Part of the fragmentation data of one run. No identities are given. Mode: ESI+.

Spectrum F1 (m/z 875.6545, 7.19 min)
# Peak m/z,Relative
367.1905,82
368.1908,24
385.2776,166
392.3031,77
635.5172,27
635.5366,79
762.5947,70
772.4598,76
776.5623,575
788.5936,43
814.5112,120
815.5160,1000
875.6658,146

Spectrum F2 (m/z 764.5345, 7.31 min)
# Peak m/z,Relative
125.0004,23
184.0722,1000
185.0759,208
186.0780,84
579.5307,45

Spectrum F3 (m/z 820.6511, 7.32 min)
# Peak m/z,Relative
184.0724,258
580.5280,22
679.5652,69
760.5255,22
762.5986,1000

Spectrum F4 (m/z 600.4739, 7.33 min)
# Peak m/z,Relative
89.0618,14
133.0864,30
359.2081,9
415.2543,245
600.4702,1000

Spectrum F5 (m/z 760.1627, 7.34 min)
# Peak m/z,Relative
184.0728,1000
185.0738,102
580.5394,42
618.5505,71
627.5425,77
651.5234,34
758.1171,48

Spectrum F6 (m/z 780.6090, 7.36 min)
# Peak m/z,Relative
184.0735,49
387.2882,254
388.2929,418
389.2967,306
392.2925,140
393.2978,167
394.2974,93
512.3021,27
597.4818,31
637.5615,25
638.5538,65
639.5679,1000
721.4723,75
778.0643,26

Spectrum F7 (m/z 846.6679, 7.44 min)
# Peak m/z,Relative
184.0746,101
661.6102,290
788.6146,1000

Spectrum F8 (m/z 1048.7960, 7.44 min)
# Peak m/z,Relative
429.3709,1000
658.5273,44
658.5516,57
1031.7725,25
1040.1243,30
1048.7937,977

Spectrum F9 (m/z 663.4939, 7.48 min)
# Peak m/z,Relative
327.0776,15
383.1408,14
407.2633,7
439.2048,42
495.2689,135
551.3315,104
562.3922,9
607.3920,119
607.4197,18
663.4864,1000

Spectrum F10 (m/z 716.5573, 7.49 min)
# Peak m/z,Relative
100.1133,194
325.2704,296
339.2829,79
339.3012,39
368.9913,55
378.2858,139
392.2851,118
392.3112,42
446.2046,45
448.2940,45
575.4977,111
601.5104,123
609.2524,153
716.5500,1000

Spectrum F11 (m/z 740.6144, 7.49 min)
# Peak m/z,Relative
100.1133,368
184.0782,108
249.1111,126
313.2497,188
350.3445,282
368.2014,153
556.4999,251
599.4995,217
599.5161,846
625.5051,332
681.4851,462
681.5012,139
731.4687,144
740.6238,1000

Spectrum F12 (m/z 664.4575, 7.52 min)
# Peak m/z,Relative
89.0579,21
177.1159,23
233.1933,30
277.2205,38
440.1998,23
496.2604,43
496.2746,28
535.3004,38
551.3256,34
552.3329,128
608.3906,123
647.4263,113
647.4496,44
664.4628,1000

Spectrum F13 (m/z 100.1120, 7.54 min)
# Peak m/z,Relative
53.0457,29
55.0574,972
83.0876,808
100.1143,1000

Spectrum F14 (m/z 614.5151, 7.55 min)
# Peak m/z,Relative
100.1140,1000
281.0145,229
357.0612,258
563.3319,323
577.4980,218
579.3922,219

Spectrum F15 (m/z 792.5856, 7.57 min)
# Peak m/z,Relative
184.0700,38
387.2855,198
406.3179,98
651.5378,1000
733.5303,56

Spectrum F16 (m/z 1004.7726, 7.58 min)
# Peak m/z,Relative
165.0932,35
429.3743,1000
974.5668,43
1004.7690,782

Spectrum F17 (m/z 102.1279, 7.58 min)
# Peak m/z,Relative
53.0087,8
60.0474,138
60.0845,179
74.0984,17
102.1299,1000

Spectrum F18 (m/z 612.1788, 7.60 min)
# Peak m/z,Relative
69.0729,22
263.2330,43
313.2736,245
314.2755,329
337.2718,114
338.2670,122
338.2827,212
355.0673,83
356.0775,50
357.0674,84
576.5084,1000
577.5105,256
612.1785,446

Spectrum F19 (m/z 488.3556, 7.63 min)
# Peak m/z,Relative
359.1900,26
359.2065,115
471.3296,441
488.3539,1000

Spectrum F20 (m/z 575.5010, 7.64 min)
# Peak m/z,Relative
263.2276,129
575.5052,1000

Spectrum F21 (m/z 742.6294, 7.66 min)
# Peak m/z,Relative
164.0048,449
184.0681,249
337.2726,123
337.2895,184
352.3589,188
601.5170,859
627.5245,334
689.5090,88
699.4953,132
742.6251,1000

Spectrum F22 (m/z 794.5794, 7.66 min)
# Peak m/z,Relative
132.1396,284
184.0712,28
446.9840,58
651.5684,18
652.5343,18
653.5181,155
653.5411,279
653.5857,18
735.5268,112
794.5847,1000

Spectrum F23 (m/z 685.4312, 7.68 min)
# Peak m/z,Relative
331.7186,12
685.4302,1000

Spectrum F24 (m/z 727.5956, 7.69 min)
# Peak m/z,Relative
59.0621,179
184.0708,547
667.4690,110
684.4976,1000
686.4450,445

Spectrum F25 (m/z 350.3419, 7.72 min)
# Peak m/z,Relative
88.1079,27
333.0235,156
350.3446,1000

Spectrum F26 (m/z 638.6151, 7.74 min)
# Peak m/z,Relative
59.0692,23
100.1169,45
283.2612,176
311.2981,208
314.2625,53
338.2662,69
338.2870,27
339.2910,83
341.3024,124
603.5032,215
603.5309,486
603.5667,28
621.5318,93
638.6125,1000

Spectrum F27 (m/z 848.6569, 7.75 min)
# Peak m/z,Relative
184.0688,22
184.0784,15
789.4779,46
790.6141,186
848.6526,1000

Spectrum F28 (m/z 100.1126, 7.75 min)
# Peak m/z,Relative
53.0454,24
55.0573,987
58.0686,25
83.0875,1000
100.1139,926

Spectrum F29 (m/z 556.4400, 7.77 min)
# Peak m/z,Relative
133.0902,51
371.2254,499
556.4426,1000

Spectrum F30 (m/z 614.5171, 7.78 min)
# Peak m/z,Relative
100.1111,172
100.1196,141
314.2755,36
563.3473,287
614.5123,1000

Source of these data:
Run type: pooled QC
Method: positive mode
Project: Metabolomics Workbench ST000671 - GNPS - LCR/HCR rat mitochondrial study
